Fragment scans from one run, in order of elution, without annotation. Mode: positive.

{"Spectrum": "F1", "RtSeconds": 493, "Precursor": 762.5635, "mass": [685.4385,100.0668,98.0507,686.4435,102.0839,95.9985,101.0696,97.0306], "abundance": [100,60,22,18,6,6,4,3]}

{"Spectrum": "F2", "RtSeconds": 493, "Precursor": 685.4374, "mass": [685.4373], "abundance": [100]}

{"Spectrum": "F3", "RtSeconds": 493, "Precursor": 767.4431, "mass": [685.4378,686.4410,687.4438,100.0661,102.0810,110.0167], "abundance": [100,50,12,4,4,3]}

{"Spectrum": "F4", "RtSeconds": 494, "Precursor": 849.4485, "mass": [685.4382,686.4398,687.4456,104.9478,186.9638], "abundance": [100,44,12,5,3]}

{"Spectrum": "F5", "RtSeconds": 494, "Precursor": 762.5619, "mass": [685.4362,100.0667,686.4396,98.0506,95.9983,102.0826,101.0713], "abundance": [100,55,18,15,6,5,3]}

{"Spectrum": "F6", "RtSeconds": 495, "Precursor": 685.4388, "mass": [685.4388], "abundance": [100]}

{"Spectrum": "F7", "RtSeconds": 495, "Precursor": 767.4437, "mass": [685.4385,686.4426,687.4453,110.0175,100.0674], "abundance": [100,47,10,5,4]}

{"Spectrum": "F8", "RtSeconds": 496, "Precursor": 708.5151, "mass": [607.3914,551.3258,663.4550,495.2610,608.3942,552.3294,664.4582,496.2633,439.1946,609.3965,553.3307,665.4587,497.2694,440.1972], "abundance": [100,99,70,70,42,35,35,21,14,12,8,8,6,5]}

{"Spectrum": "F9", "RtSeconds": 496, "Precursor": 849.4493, "mass": [685.4393,686.4420,687.4459,186.9653,104.9474], "abundance": [100,40,12,5,4]}

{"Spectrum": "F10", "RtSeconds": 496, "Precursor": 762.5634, "mass": [685.4383,100.0671,98.0506,686.4423,95.9988,102.0823], "abundance": [100,61,20,17,9,6]}

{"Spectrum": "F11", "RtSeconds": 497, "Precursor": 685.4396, "mass": [685.4393], "abundance": [100]}

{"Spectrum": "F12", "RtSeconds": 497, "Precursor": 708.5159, "mass": [607.3909,551.3264,663.4559,495.2622,608.3952,664.4600,552.3295,496.2651,609.3950,439.1934,665.4651,553.3317,497.2681], "abundance": [100,98,80,65,39,38,35,24,9,9,8,7,4]}

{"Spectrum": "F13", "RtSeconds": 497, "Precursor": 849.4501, "mass": [685.4386,686.4431,687.4445,186.9654,104.9488], "abundance": [100,42,13,6,4]}

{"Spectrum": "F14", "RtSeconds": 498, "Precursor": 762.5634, "mass": [685.4390,100.0673,686.4387,98.0507,95.9986,102.0836,101.0703], "abundance": [100,46,21,16,6,5,5]}

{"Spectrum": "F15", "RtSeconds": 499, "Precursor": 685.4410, "mass": [685.4409], "abundance": [100]}

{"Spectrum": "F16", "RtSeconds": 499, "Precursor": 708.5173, "mass": [607.3922,551.3270,663.4575,495.2633,608.3945,664.4600,552.3316,496.2651,609.4019,665.4660,439.1997,553.3334], "abundance": [100,96,73,67,39,36,34,22,12,10,9,6]}

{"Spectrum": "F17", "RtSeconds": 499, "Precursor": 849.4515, "mass": [685.4404,686.4449,687.4500,186.9673,104.9486], "abundance": [100,47,11,6,4]}

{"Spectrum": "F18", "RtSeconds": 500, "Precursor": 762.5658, "mass": [685.4410,100.0668,686.4423,98.0513,102.0835,95.9988,97.0301,101.0708], "abundance": [100,56,23,17,6,5,3,3]}

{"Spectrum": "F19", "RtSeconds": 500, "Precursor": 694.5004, "mass": [607.3933,551.3289,495.2615,663.4597,608.3962,496.2635,552.3351,664.4630,439.1942,665.4677,609.4005,553.3350,666.4615,186.9659,554.3503,123.0030], "abundance": [100,92,71,66,39,34,30,30,11,9,9,7,4,4,4,3]}

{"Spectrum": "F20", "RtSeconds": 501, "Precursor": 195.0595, "mass": [138.0287,195.0593,110.0284,123.0019,108.9971,83.0117,139.0300], "abundance": [100,33,28,11,7,7,6]}

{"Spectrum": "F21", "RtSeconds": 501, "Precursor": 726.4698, "mass": [685.4403,686.4440,687.4475], "abundance": [100,47,11]}

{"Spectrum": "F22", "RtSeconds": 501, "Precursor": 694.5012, "mass": [607.3926,551.3286,495.2628,663.4549,608.3937,664.4596,552.3287,496.2666,439.1974,609.4016,665.4664,104.9485,553.3339], "abundance": [100,94,58,54,39,36,32,20,15,13,12,6,5]}

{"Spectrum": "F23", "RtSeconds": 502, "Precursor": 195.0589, "mass": [138.0282,195.0584,110.0285,123.0026,139.0327,83.0109,108.9939], "abundance": [100,51,35,15,11,4,3]}

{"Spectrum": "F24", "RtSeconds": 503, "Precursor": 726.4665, "mass": [685.4379,686.4413,687.4438], "abundance": [100,46,11]}

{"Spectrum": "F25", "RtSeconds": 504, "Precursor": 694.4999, "mass": [551.3253,607.3901,495.2587,663.4543,608.3945,664.4573,496.2623,552.3288,553.3302,439.1980,609.3934,615.4863,665.4758,497.2646,440.1995], "abundance": [100,99,66,66,52,36,27,23,13,12,10,6,6,5,4]}

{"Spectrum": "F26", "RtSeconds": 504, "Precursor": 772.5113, "mass": [110.0171,687.4443,686.4408,685.4374,688.4476,111.0206,104.9493,111.0495,689.4520,116.1022,114.0842], "abundance": [100,82,65,63,20,5,4,4,3,3,3]}

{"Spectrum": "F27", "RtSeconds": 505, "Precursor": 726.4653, "mass": [685.4392,686.4425,687.4457], "abundance": [100,46,10]}

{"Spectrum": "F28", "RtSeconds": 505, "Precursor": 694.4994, "mass": [551.3278,607.3912,495.2615,663.4553,608.3969,664.4590,552.3313,496.2646,439.1913,665.4622,609.4003,553.3362,104.9478,497.2653,615.4944,440.2019,554.3313], "abundance": [100,85,75,58,51,36,33,27,10,6,6,4,4,4,4,4,4]}

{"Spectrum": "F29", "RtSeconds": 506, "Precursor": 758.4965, "mass": [100.0670,95.9984,98.0512,607.3913,663.4589,551.3267,495.2594,94.0192,97.0007,97.0298,664.4608,687.4453,552.3273,685.4501,608.3840,496.2672,101.0700,102.0837], "abundance": [100,74,56,16,13,13,11,10,7,6,6,5,4,4,4,4,4,3]}

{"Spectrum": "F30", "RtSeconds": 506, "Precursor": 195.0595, "mass": [138.0293,195.0590,110.0282,123.0019,139.0339,83.0122], "abundance": [100,32,24,17,4,3]}

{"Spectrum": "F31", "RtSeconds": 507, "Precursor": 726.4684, "mass": [685.4407,686.4443,687.4475], "abundance": [100,47,11]}

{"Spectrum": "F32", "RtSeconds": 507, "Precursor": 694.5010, "mass": [607.3937,551.3289,495.2614,663.4592,608.3994,552.3329,664.4615,496.2640,439.1973,609.4019,615.4990,665.4568,553.3353,440.2016,497.2656,498.2749], "abundance": [100,98,68,66,53,42,27,19,12,9,9,9,5,5,4,3]}

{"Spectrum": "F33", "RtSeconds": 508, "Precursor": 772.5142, "mass": [110.0177,687.4473,685.4398,686.4457,688.4473,111.0496,111.0235,114.0857], "abundance": [100,96,63,59,18,8,7,5]}

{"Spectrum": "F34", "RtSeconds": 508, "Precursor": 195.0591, "mass": [138.0284,195.0592,110.0285,123.0019,83.0122,139.0322,108.9961], "abundance": [100,37,21,18,9,8,4]}

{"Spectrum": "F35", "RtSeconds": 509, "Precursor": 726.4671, "mass": [685.4385,686.4418,687.4454], "abundance": [100,46,11]}

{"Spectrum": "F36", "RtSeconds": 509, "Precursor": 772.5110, "mass": [110.0168,687.4457,686.4401,685.4391,688.4478,111.0477,111.0220,114.0869,116.0633], "abundance": [100,79,68,44,18,7,6,4,4]}

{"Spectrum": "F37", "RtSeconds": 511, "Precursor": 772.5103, "mass": [110.0168,687.4436,686.4414,685.4374,688.4460,111.0498,111.0196,112.0705,109.0341], "abundance": [100,72,47,42,21,9,8,4,3]}

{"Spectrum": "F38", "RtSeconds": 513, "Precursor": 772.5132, "mass": [110.0171,687.4465,686.4423,685.4396,688.4503,111.0190,111.0479,114.0866], "abundance": [100,60,41,32,9,7,5,3]}

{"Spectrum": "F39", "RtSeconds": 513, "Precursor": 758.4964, "mass": [100.0671,95.9987,98.0509,607.3966,552.3276,94.0181,663.4554,551.3239,608.3949,97.0297,687.4500,495.2622,615.4954,97.0018,102.0827,184.0415,101.0741,162.9633], "abundance": [100,77,58,17,15,14,14,11,10,10,10,9,7,7,7,6,5,5]}

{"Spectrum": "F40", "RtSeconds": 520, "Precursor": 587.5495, "mass": [587.5487,585.5306,195.0581,225.0459,281.1012,170.9711,519.2587,237.0856,156.9559], "abundance": [100,14,2,2,2,1,1,1,1]}

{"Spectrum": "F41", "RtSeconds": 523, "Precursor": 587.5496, "mass": [587.5488,585.5355,579.9297,104.9499,547.9042,156.9537,561.9222,318.9042,580.9307,122.9998,565.9066,120.9448,585.2889,519.2586,186.9727,309.1147], "abundance": [100,17,3,3,3,2,2,2,2,2,2,1,1,1,1,1]}

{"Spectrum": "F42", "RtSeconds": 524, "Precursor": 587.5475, "mass": [587.5494,585.5308,519.2624,584.3518,104.9478,579.9268,565.9053,585.4470,318.8999,123.0046,160.9855,530.8853], "abundance": [100,8,3,2,2,2,2,2,2,2,2,2]}

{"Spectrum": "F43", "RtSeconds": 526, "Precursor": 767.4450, "mass": [685.4377,686.4415,687.4403,110.0163], "abundance": [100,48,11,4]}

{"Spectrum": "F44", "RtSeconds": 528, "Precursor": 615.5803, "mass": [615.5788,613.5553,186.9655,295.1304,613.3272,120.9473,123.0020,160.9791,237.0840,320.2352], "abundance": [100,2,2,2,1,1,1,1,1,1]}

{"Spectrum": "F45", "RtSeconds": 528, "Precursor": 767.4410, "mass": [685.4375,686.4419,687.4474,110.0163,100.0671], "abundance": [100,52,12,6,5]}

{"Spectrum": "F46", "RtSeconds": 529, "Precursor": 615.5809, "mass": [615.5799,613.5623,104.9496,186.9644,120.9503,160.9849,295.1341,333.1874,64.9234,175.0038,399.1865,190.9968], "abundance": [100,2,2,2,2,1,1,1,1,1,1,1]}

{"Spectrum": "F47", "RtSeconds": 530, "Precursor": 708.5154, "mass": [607.3911,551.3239,663.4556,495.2617,608.3921,552.3295,664.4581,496.2678,120.9473,609.3987,439.1931,708.5063,440.1959,665.4630,705.3827,553.3338,497.2738,181.0561], "abundance": [100,96,73,63,39,35,34,19,14,9,9,9,8,7,7,6,6,5]}

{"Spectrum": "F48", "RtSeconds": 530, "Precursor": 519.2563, "mass": [519.2573,517.3726,175.0033,517.3072,176.9852,176.0023,517.2802,104.9464,297.0839,197.0477,437.2083], "abundance": [100,4,3,3,2,2,2,2,2,2,2]}

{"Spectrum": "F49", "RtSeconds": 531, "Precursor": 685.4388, "mass": [685.4390], "abundance": [100]}

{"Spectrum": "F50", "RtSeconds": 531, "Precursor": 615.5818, "mass": [615.5812,613.5656,176.0331,613.5350,612.4117,289.1100,355.1699,181.0495,268.1022,613.3257,196.9596,559.4610,195.0719,268.9743], "abundance": [100,2,2,1,1,1,1,1,1,1,1,1,1,1]}

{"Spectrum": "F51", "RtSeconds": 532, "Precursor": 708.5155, "mass": [607.3901,551.3252,663.4540,608.3998,495.2591,664.4614,552.3286,496.2671,439.2020,237.0892,134.9653,559.5194,553.3345,609.3854,705.4423,440.1986,665.4528,705.6095], "abundance": [100,87,75,65,61,40,37,16,13,11,9,9,8,7,7,7,6,5]}

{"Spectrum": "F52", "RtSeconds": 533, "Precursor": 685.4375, "mass": [685.4376], "abundance": [100]}

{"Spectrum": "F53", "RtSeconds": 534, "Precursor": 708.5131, "mass": [607.3884,551.3254,663.4543,495.2593,552.3271,608.3911,664.4567,496.2633,497.2640,134.9671,439.1967,160.9851,120.9474,461.1517,175.0031,202.9499,104.9471,450.9944], "abundance": [100,89,80,73,50,43,32,29,10,9,9,7,7,7,6,6,6,6]}

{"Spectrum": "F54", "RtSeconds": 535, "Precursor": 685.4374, "mass": [685.4373], "abundance": [100]}

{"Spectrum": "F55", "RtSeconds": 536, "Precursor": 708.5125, "mass": [551.3260,607.3885,663.4560,495.2622,664.4576,608.3963,552.3322,496.2635,132.9458,439.1951,665.4517,175.0043,553.3292,186.9689,291.1407,151.0378,559.5193], "abundance": [100,87,60,59,35,32,26,16,10,8,8,7,7,7,6,5,5]}

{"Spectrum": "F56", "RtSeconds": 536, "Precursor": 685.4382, "mass": [685.4386], "abundance": [100]}

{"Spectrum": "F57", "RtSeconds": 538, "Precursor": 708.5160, "mass": [607.3926,551.3232,495.2599,663.4579,664.4605,608.3977,552.3331,496.2631,104.9462,609.3889,186.9640,665.4561,706.3872,560.5289,553.3282,439.1929,235.9677,162.9641], "abundance": [100,82,57,56,31,28,25,20,12,10,8,8,7,7,7,6,6,6]}

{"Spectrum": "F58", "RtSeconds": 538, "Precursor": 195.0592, "mass": [138.0284,195.0584,110.0282,123.0024,108.9956,139.0315,83.0107], "abundance": [100,33,22,12,5,5,3]}

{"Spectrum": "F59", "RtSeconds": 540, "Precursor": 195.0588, "mass": [138.0285,110.0278,195.0583,123.0017,83.0105,108.9966], "abundance": [100,26,24,21,6,5]}

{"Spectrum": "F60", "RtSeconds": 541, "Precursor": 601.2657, "mass": [519.2559,520.2610,186.9654,521.2570,579.9215,160.9834,176.0303,599.3336,526.8799,181.0542,599.5424,293.1507,156.9561,184.9522], "abundance": [100,36,6,6,6,6,4,4,4,3,3,3,3,3]}

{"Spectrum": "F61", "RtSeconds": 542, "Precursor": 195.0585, "mass": [138.0284,195.0579,110.0280,123.0027,139.0285,83.0107,108.9936], "abundance": [100,27,25,20,11,11,3]}

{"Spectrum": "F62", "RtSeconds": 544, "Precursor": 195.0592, "mass": [138.0284,195.0596,110.0282,123.0017,83.0123,108.9973,139.0311], "abundance": [100,31,25,12,7,6,5]}

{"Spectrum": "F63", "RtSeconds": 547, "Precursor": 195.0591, "mass": [138.0285,110.0277,195.0586,123.0013,83.0105,107.0316,108.9963], "abundance": [100,34,18,14,7,5,4]}

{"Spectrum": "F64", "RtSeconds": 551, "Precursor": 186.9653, "mass": [104.9484,144.0423,160.0390,160.0769], "abundance": [100,13,6,6]}

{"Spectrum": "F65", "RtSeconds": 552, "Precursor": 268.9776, "mass": [104.9482,184.8578,107.9222,186.9648,148.0470], "abundance": [100,13,13,6,5]}

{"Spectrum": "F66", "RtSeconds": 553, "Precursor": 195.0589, "mass": [138.0286,195.0594,110.0279,123.0018,83.0113,139.0312,108.9967], "abundance": [100,28,23,13,6,6,4]}

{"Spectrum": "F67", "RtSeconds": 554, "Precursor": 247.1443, "mass": [124.0462,148.0511,165.0798,107.0156,125.0520,184.8615,104.9451,107.9237,160.0429], "abundance": [100,31,19,12,10,8,4,4,4]}

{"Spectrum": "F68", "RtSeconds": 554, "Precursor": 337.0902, "mass": [107.0163,230.1151,213.0889,254.1182,214.0954,279.1359,172.0502,189.0880,184.8574,255.1144,124.0460,296.1536,125.0465], "abundance": [100,93,67,62,61,53,52,50,42,42,40,39,36]}

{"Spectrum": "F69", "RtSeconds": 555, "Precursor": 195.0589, "mass": [138.0283,195.0590,110.0289,123.0017,108.9966,139.0311,83.0112], "abundance": [100,30,21,14,7,6,6]}

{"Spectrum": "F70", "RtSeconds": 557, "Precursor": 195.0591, "mass": [138.0286,195.0591,110.0284,123.0025,139.0312,83.0118,108.9961], "abundance": [100,32,24,13,6,5,4]}

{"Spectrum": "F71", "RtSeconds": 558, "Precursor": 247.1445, "mass": [124.0466,148.0502,165.0802,125.0483,107.0167,184.8581,188.0780], "abundance": [100,20,13,7,7,4,4]}

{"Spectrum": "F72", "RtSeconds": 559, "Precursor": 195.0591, "mass": [138.0286,195.0587,110.0283,123.0028,83.0109,139.0312], "abundance": [100,32,17,13,6,5]}

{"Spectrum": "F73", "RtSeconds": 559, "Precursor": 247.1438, "mass": [124.0465,148.0510,107.0160,165.0804,125.0466,184.8572,83.0117,245.1078,104.9510], "abundance": [100,24,18,13,11,7,7,7,5]}

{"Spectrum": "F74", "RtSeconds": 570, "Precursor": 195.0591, "mass": [138.0286,195.0592,110.0287,123.0025,132.9194,150.9330,139.0325,83.0114,142.9162,108.9962], "abundance": [100,31,20,14,14,12,8,8,4,4]}

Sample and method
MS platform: impact HD
Run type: medium control
Material: ground coffee culture extract
Extract: 50% methanol in water
Time: day 4
Dataset: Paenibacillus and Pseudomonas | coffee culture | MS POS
